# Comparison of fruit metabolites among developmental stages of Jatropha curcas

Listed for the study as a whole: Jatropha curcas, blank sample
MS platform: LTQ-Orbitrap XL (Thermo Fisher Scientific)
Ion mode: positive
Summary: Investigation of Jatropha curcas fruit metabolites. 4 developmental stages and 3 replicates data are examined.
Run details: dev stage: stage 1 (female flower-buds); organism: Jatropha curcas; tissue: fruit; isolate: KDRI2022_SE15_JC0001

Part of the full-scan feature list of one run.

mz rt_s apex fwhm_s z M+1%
143.040 31 6.2e5 12 - -
143.040 49 6.7e5 17 - -
102.013 50 3.1e5 11 - -
171.149 54 4.8e5 92 - -
177.034 56 7.9e5 27 - -
199.029 60 4.6e5 88 - -
102.013 62 2.9e5 53 - -
143.039 64 6.7e5 23 - -
176.013 79 1.6e5 150 - -
132.003 92 4.1e5 15 - -
121.122 100 3.8e5 53 - -
177.034 102 7.9e5 19 - -
121.122 115 4.4e5 17 - -
143.039 121 4.7e5 71 - -
235.185 123 8.4e4 72 1 21
177.034 125 7.1e5 27 - -
171.149 125 4.7e5 158 - -
121.122 128 5.6e5 11 - -
130.008 136 5.4e5 17 - -
177.034 151 7.0e5 17 1 7
177.034 163 8.1e5 22 - -
134.987 171 2.6e5 151 - -
130.008 173 4.3e5 31 - -
103.112 173 3.3e5 54 - -
1147.756 179 8.7e4 158 - -
185.117 183 8.9e4 41 - -
177.034 192 7.6e5 36 - -
103.112 192 4.3e5 26 - -
132.003 198 2.1e5 18 - -
103.112 212 4.8e5 21 - -
130.008 214 3.5e5 65 - -
132.003 222 2.0e5 69 - -
131.052 230 1.0e5 162 - -
185.117 239 9.3e4 27 - -
103.112 247 5.0e5 19 - -
241.216 249 1.6e5 180 - -
176.032 249 1.2e5 99 - -
103.112 252 5.1e5 11 - -
204.026 256 2.0e5 108 - -
227.200 256 1.0e5 141 - -
436.342 256 1.0e5 224 - -
185.117 262 8.8e4 8 - -
328.321 269 1.5e5 190 - -
103.112 271 6.0e5 20 1 6
171.149 271 4.4e5 18 - -
255.232 271 3.5e5 209 - -
300.289 271 1.6e5 150 1 21
185.117 271 8.8e4 13 - -
183.101 273 8.1e4 160 - -
170.066 277 3.4e5 9 - -
146.165 277 3.2e5 12 - -
411.203 279 2.3e5 12 2 54
411.454 279 2.0e5 22 - -
547.935 281 4.9e5 12 3 105
562.337 281 2.9e5 39 2 67
130.522 282 2.8e5 5 - -
215.993 282 9.4e4 17 - -
194.147 287 1.7e5 35 - -
475.929 288 1.6e5 21 - -
417.439 290 1.6e5 19 - -
151.026 290 1.2e5 22 - -
182.955 290 8.8e4 13 - -
228.108 291 2.6e5 31 - -
122.532 291 2.5e5 31 - -
339.469 291 1.8e5 10 - -
280.979 291 1.7e5 25 - -
338.968 291 1.7e5 24 - -
432.936 291 1.7e5 9 - -
547.416 291 1.5e5 21 2 87
431.937 291 1.5e5 18 - -
289.985 291 1.4e5 25 2 43
431.437 291 1.4e5 22 - -
140.526 291 1.3e5 21 - -
281.480 291 1.3e5 19 - -
151.027 291 1.3e5 13 - -
394.960 291 1.1e5 12 - -
266.982 291 9.5e4 22 - -
120.013 291 9.4e4 22 - -
285.024 291 8.5e4 22 - -
103.561 291 7.9e4 19 - -
151.032 293 6.8e5 13 - -
410.924 293 3.1e5 25 - -
151.028 293 1.9e5 10 - -
546.417 293 1.9e5 16 - -
417.940 293 1.7e5 21 2 83
112.068 293 1.7e5 21 - -
531.920 293 1.6e5 21 - -
411.924 293 1.5e5 25 - -
583.394 293 1.5e5 22 2 98
338.971 293 1.5e5 24 - -
474.430 293 1.4e5 16 - -
418.939 293 1.3e5 22 - -
346.975 293 1.2e5 9 2 50
524.904 293 1.2e5 18 - -
380.962 293 1.1e5 19 - -
281.978 293 1.1e5 28 - -
491.276 293 1.0e5 10 - -
639.884 293 9.9e4 15 - -
629.909 293 9.6e4 15 - -
153.030 293 9.5e4 24 - -
